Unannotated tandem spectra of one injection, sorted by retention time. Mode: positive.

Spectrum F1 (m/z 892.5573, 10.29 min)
Peak m/z | Abund
----- | -----
74.097 | 75
81.010 | 3
147.187 | 16
161.049 | 3
183.162 | 100
185.160 | 15
225.243 | 5
292.227 | 10
328.164 | 3
401.293 | 24
403.290 | 12
776.182 | 4
887.894 | 4

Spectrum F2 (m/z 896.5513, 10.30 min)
Peak m/z | Abund
----- | -----
74.097 | 100
147.185 | 18
181.236 | 4
183.162 | 81
185.159 | 44
219.970 | 7
219.995 | 10
292.225 | 6
307.814 | 4
401.294 | 11
403.290 | 22
405.285 | 11
462.042 | 5
583.963 | 5
604.849 | 5

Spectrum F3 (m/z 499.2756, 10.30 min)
Peak m/z | Abund
----- | -----
52.922 | 5
57.071 | 16
74.097 | 100
77.086 | 5
85.102 | 10
113.096 | 13
270.697 | 6
327.253 | 14
499.268 | 8

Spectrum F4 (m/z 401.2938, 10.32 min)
Peak m/z | Abund
----- | -----
57.071 | 2
74.097 | 100
147.185 | 3
183.163 | 12

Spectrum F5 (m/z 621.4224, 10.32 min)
Peak m/z | Abund
----- | -----
74.097 | 100
147.185 | 11
183.162 | 54
185.159 | 13
303.327 | 2

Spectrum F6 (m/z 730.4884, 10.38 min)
Peak m/z | Abund
----- | -----
74.097 | 100
147.186 | 12
183.162 | 90
185.159 | 18
219.110 | 3
292.228 | 4
294.226 | 2

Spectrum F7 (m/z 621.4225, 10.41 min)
Peak m/z | Abund
----- | -----
74.097 | 100
147.186 | 9
183.162 | 49
185.159 | 12

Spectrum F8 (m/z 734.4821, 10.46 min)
Peak m/z | Abund
----- | -----
57.071 | 2
74.097 | 100
75.100 | 4
147.186 | 11
183.162 | 46
184.166 | 2
185.159 | 40
294.223 | 3

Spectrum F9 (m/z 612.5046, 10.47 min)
Peak m/z | Abund
----- | -----
57.071 | 12
74.097 | 100
112.020 | 6
118.907 | 5
219.262 | 25
303.328 | 7
313.105 | 6
440.265 | 5

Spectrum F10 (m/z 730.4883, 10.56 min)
Peak m/z | Abund
----- | -----
74.097 | 100
147.186 | 15
183.162 | 90
185.159 | 19
292.228 | 6
294.225 | 3
401.296 | 2

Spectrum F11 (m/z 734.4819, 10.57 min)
Peak m/z | Abund
----- | -----
74.097 | 100
75.100 | 3
80.948 | 2
147.186 | 13
183.162 | 48
184.166 | 3
185.159 | 44
186.163 | 2
216.999 | 5
217.026 | 6
294.225 | 4
303.345 | 2
403.292 | 3

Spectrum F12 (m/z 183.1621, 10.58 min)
Peak m/z | Abund
----- | -----
56.943 | 8
57.071 | 9
72.938 | 20
74.097 | 100
88.933 | 2
90.948 | 9
97.969 | 2
113.964 | 44
118.967 | 2
118.991 | 3
131.974 | 21
137.002 | 2
141.959 | 7
148.977 | 4
154.989 | 3
159.969 | 12

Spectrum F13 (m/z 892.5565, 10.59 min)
Peak m/z | Abund
----- | -----
74.097 | 73
147.186 | 16
183.162 | 100
185.159 | 16
217.154 | 4
217.180 | 20
292.228 | 10
294.223 | 4
303.335 | 6
401.294 | 26
403.291 | 13

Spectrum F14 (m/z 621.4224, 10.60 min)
Peak m/z | Abund
----- | -----
74.097 | 100
147.186 | 9
183.162 | 50
185.159 | 12

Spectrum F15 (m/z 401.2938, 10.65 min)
Peak m/z | Abund
----- | -----
57.071 | 2
74.097 | 100
147.185 | 3
183.162 | 11

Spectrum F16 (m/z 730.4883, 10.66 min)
Peak m/z | Abund
----- | -----
59.050 | 2
74.097 | 100
147.186 | 14
183.162 | 87
185.159 | 16
220.153 | 3
292.229 | 4
401.295 | 2
403.292 | 2

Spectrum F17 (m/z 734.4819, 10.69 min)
Peak m/z | Abund
----- | -----
57.071 | 2
74.097 | 100
80.948 | 3
147.186 | 12
183.162 | 44
184.165 | 4
185.159 | 39
217.928 | 13
266.080 | 2
294.225 | 4
296.221 | 2
597.268 | 2

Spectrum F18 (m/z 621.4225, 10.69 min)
Peak m/z | Abund
----- | -----
74.097 | 100
147.186 | 10
183.162 | 44
185.159 | 11

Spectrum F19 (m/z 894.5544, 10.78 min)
Peak m/z | Abund
----- | -----
74.097 | 87
147.186 | 18
183.162 | 100
184.164 | 2
185.159 | 32
208.757 | 2
223.780 | 3
223.800 | 3
240.278 | 2
292.227 | 8
294.224 | 4
343.211 | 2
401.294 | 14
403.291 | 22
405.289 | 4

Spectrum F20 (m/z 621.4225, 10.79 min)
Peak m/z | Abund
----- | -----
74.097 | 100
147.186 | 10
183.162 | 52
185.159 | 13

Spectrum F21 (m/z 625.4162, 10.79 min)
Peak m/z | Abund
----- | -----
57.071 | 4
74.097 | 100
75.100 | 4
147.186 | 13
183.162 | 32
185.159 | 45

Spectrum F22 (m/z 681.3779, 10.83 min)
Peak m/z | Abund
----- | -----
57.071 | 4
74.097 | 100
75.100 | 4
96.079 | 6
120.042 | 2
132.055 | 58
134.052 | 29
147.185 | 4
161.000 | 2
183.163 | 11
185.159 | 6
205.145 | 12
207.141 | 4
241.121 | 7
243.118 | 7
350.184 | 3
352.183 | 8

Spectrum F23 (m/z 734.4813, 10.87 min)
Peak m/z | Abund
----- | -----
57.071 | 2
74.097 | 100
75.100 | 3
147.185 | 13
183.162 | 43
184.166 | 3
185.159 | 39
294.224 | 2
303.331 | 3

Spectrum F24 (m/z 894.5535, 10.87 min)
Peak m/z | Abund
----- | -----
74.097 | 87
85.006 | 2
147.186 | 14
183.162 | 100
185.159 | 28
218.233 | 14
279.258 | 2
292.228 | 7
294.225 | 7
303.320 | 3
401.295 | 14
403.291 | 23
405.289 | 4

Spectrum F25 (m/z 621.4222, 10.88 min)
Peak m/z | Abund
----- | -----
74.097 | 100
147.186 | 9
183.162 | 47
185.159 | 11

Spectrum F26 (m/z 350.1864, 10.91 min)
Peak m/z | Abund
----- | -----
57.071 | 3
74.097 | 100
80.948 | 8
96.079 | 15
132.055 | 62
155.164 | 2
211.790 | 2
216.970 | 23
303.329 | 6
322.259 | 8
340.268 | 8

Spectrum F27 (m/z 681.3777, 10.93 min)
Peak m/z | Abund
----- | -----
59.050 | 3
74.097 | 100
96.078 | 7
132.055 | 60
134.052 | 28
147.186 | 3
183.162 | 11
185.159 | 5
194.827 | 2
205.143 | 8
207.141 | 6
233.270 | 3
241.121 | 7
243.118 | 8
303.307 | 3
303.342 | 4
352.183 | 5
373.868 | 2
470.452 | 2

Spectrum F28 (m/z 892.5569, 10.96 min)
Peak m/z | Abund
----- | -----
74.097 | 73
147.186 | 12
183.162 | 100
185.159 | 18
292.226 | 10
294.224 | 4
303.311 | 2
401.239 | 2
401.295 | 24
403.290 | 15
884.550 | 2

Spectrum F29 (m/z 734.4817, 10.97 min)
Peak m/z | Abund
----- | -----
74.097 | 100
147.186 | 12
183.162 | 51
184.165 | 2
185.159 | 48
294.224 | 4

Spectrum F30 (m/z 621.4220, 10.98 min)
Peak m/z | Abund
----- | -----
74.097 | 100
147.186 | 11
183.162 | 68
185.159 | 16

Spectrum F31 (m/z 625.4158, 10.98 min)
Peak m/z | Abund
----- | -----
74.097 | 100
75.100 | 3
147.186 | 8
183.162 | 27
184.166 | 2
185.159 | 35
303.332 | 3

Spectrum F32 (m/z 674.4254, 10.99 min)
Peak m/z | Abund
----- | -----
53.950 | 3
57.070 | 4
74.097 | 100
147.185 | 8
183.162 | 71
185.160 | 14
217.027 | 21
217.053 | 12
292.229 | 6
303.332 | 6

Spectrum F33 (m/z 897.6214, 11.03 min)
Peak m/z | Abund
----- | -----
74.097 | 100
75.100 | 2
147.186 | 3
183.162 | 12
184.166 | 3
185.159 | 7
303.339 | 2
386.270 | 5
404.287 | 2
459.363 | 4

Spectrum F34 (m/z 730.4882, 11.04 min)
Peak m/z | Abund
----- | -----
74.097 | 100
147.186 | 15
183.162 | 85
185.159 | 15
292.229 | 4
294.225 | 3
401.293 | 2
403.289 | 3

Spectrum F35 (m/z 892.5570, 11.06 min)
Peak m/z | Abund
----- | -----
74.097 | 79
147.186 | 14
154.937 | 3
179.938 | 3
183.162 | 100
185.159 | 16
292.228 | 12
323.240 | 3
401.292 | 31
403.289 | 16
437.995 | 3

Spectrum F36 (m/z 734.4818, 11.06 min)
Peak m/z | Abund
----- | -----
74.097 | 100
75.100 | 3
147.186 | 12
183.162 | 47
184.166 | 4
185.159 | 45
294.225 | 3
303.330 | 4

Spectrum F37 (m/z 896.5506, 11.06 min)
Peak m/z | Abund
----- | -----
74.097 | 100
75.100 | 6
108.025 | 4
147.185 | 13
181.871 | 4
181.926 | 4
183.162 | 57
185.159 | 36
292.227 | 5
294.223 | 7
303.881 | 4
319.984 | 4
401.293 | 5
403.290 | 17
405.289 | 9
685.739 | 4
854.174 | 5

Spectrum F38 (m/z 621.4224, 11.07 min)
Peak m/z | Abund
----- | -----
74.097 | 100
147.186 | 10
183.162 | 47
185.159 | 13

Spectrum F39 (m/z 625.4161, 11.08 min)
Peak m/z | Abund
----- | -----
57.070 | 3
74.097 | 100
75.100 | 3
147.186 | 8
183.163 | 21
185.159 | 33

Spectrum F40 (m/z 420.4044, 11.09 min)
Peak m/z | Abund
----- | -----
57.071 | 10
74.097 | 100
134.071 | 4
149.821 | 4
252.751 | 4
288.731 | 4
303.333 | 6
311.099 | 4

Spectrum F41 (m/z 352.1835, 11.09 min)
Peak m/z | Abund
----- | -----
74.097 | 100
80.949 | 6
96.079 | 15
132.055 | 39
134.052 | 17
211.206 | 3
262.205 | 3
303.326 | 5

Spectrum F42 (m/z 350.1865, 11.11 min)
Peak m/z | Abund
----- | -----
74.097 | 100
80.948 | 8
96.079 | 15
132.055 | 64
257.274 | 4
303.324 | 4
303.840 | 3

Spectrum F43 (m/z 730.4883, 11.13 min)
Peak m/z | Abund
----- | -----
74.097 | 100
147.186 | 13
183.162 | 66
185.159 | 13
292.228 | 3
294.226 | 2
403.292 | 2

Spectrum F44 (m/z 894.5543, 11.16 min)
Peak m/z | Abund
----- | -----
74.097 | 85
85.052 | 3
135.892 | 3
147.186 | 15
154.990 | 3
183.162 | 100
185.159 | 31
236.777 | 3
292.228 | 5
294.225 | 5
313.777 | 3
401.294 | 10
403.292 | 24

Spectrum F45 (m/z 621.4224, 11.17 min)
Peak m/z | Abund
----- | -----
74.097 | 100
147.186 | 10
183.162 | 52
185.159 | 13

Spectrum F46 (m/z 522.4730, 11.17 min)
Peak m/z | Abund
----- | -----
57.071 | 11
74.097 | 100
218.115 | 19
274.315 | 3
452.807 | 4

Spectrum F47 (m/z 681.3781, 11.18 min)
Peak m/z | Abund
----- | -----
74.097 | 100
75.100 | 5
86.940 | 3
96.079 | 6
132.055 | 43
134.052 | 22
183.162 | 8
185.160 | 4
205.144 | 8
207.141 | 4
241.121 | 6
243.119 | 6
303.338 | 3
308.821 | 4
350.186 | 4
352.182 | 6

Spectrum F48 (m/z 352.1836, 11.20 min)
Peak m/z | Abund
----- | -----
57.071 | 5
59.006 | 4
74.097 | 100
77.021 | 4
80.948 | 7
82.945 | 5
82.976 | 4
90.934 | 4
96.079 | 15
126.079 | 4
132.055 | 45
134.052 | 20
139.855 | 4
289.957 | 4

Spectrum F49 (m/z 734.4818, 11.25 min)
Peak m/z | Abund
----- | -----
57.071 | 3
74.097 | 100
75.100 | 4
100.924 | 2
147.185 | 11
183.162 | 52
184.165 | 5
185.159 | 51
217.955 | 11
217.981 | 4
294.224 | 4
303.336 | 4
403.292 | 3

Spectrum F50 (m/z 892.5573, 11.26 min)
Peak m/z | Abund
----- | -----
67.070 | 6
74.097 | 86
147.185 | 15
183.162 | 100
185.159 | 15
292.228 | 10
294.226 | 6
303.319 | 6
396.143 | 5
401.292 | 28
403.289 | 19
550.979 | 6

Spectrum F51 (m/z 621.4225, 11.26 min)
Peak m/z | Abund
----- | -----
74.097 | 100
147.186 | 10
183.162 | 53
185.159 | 13

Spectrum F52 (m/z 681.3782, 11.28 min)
Peak m/z | Abund
----- | -----
63.030 | 3
74.097 | 100
75.100 | 5
96.950 | 3
132.055 | 42
134.052 | 18
148.960 | 3
183.163 | 7
185.159 | 5
205.143 | 6
241.121 | 6
243.118 | 6
250.927 | 3
298.013 | 3
303.336 | 4
352.182 | 4
368.306 | 3
448.682 | 3
510.601 | 3

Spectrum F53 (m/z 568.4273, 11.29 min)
Peak m/z | Abund
----- | -----
57.071 | 5
74.097 | 100
96.079 | 2
132.055 | 15

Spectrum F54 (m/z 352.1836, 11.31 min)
Peak m/z | Abund
----- | -----
69.086 | 4
74.097 | 100
80.948 | 4
96.079 | 19
103.129 | 5
132.055 | 38
134.052 | 19
219.788 | 19

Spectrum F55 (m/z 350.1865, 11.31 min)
Peak m/z | Abund
----- | -----
55.957 | 4
57.071 | 4
74.097 | 100
80.948 | 12
96.079 | 17
132.055 | 64
218.225 | 7
218.250 | 13
303.332 | 7

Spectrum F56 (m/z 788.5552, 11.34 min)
Peak m/z | Abund
----- | -----
74.097 | 100
113.085 | 4
170.154 | 7
303.324 | 6
471.855 | 4
655.692 | 4

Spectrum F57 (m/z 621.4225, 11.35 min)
Peak m/z | Abund
----- | -----
74.097 | 100
147.186 | 12
183.162 | 54
185.159 | 12
303.331 | 4

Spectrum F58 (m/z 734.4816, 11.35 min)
Peak m/z | Abund
----- | -----
54.001 | 3
74.097 | 100
75.100 | 3
147.186 | 14
183.163 | 44
185.159 | 41
261.000 | 3
293.746 | 3
294.226 | 3
303.343 | 4
324.124 | 3
391.353 | 3
409.296 | 3

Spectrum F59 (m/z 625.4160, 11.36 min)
Peak m/z | Abund
----- | -----
53.037 | 3
57.071 | 3
74.097 | 100
75.100 | 4
126.016 | 3
147.185 | 6
149.047 | 3
183.163 | 21
185.159 | 29
303.329 | 5
391.057 | 3
464.874 | 3

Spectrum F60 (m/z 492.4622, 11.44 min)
Peak m/z | Abund
----- | -----
57.070 | 10
74.097 | 100
80.948 | 4
115.124 | 4
117.894 | 4
128.856 | 4
129.893 | 4
217.228 | 23
217.254 | 10
276.173 | 4
303.318 | 6
303.350 | 5
389.080 | 4
397.943 | 4

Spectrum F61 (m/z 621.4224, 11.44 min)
Peak m/z | Abund
----- | -----
74.097 | 100
80.948 | 5
147.186 | 11
183.162 | 54
185.159 | 8
263.123 | 5
303.335 | 7
325.862 | 5
498.392 | 5

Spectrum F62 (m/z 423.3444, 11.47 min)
Peak m/z | Abund
----- | -----
74.097 | 10
80.948 | 6
82.945 | 12
90.976 | 6
99.037 | 5
218.239 | 18
218.265 | 16
261.068 | 6
303.320 | 8
423.345 | 100

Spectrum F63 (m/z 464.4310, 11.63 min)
Peak m/z | Abund
----- | -----
57.071 | 12
74.097 | 100
128.127 | 7
141.037 | 6
167.821 | 6
187.992 | 5
357.146 | 14

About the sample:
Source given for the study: environmental samples
Instrument: Q Exactive
Sample: method: LC-MS/MS positive mode, Q Exactive
Dataset: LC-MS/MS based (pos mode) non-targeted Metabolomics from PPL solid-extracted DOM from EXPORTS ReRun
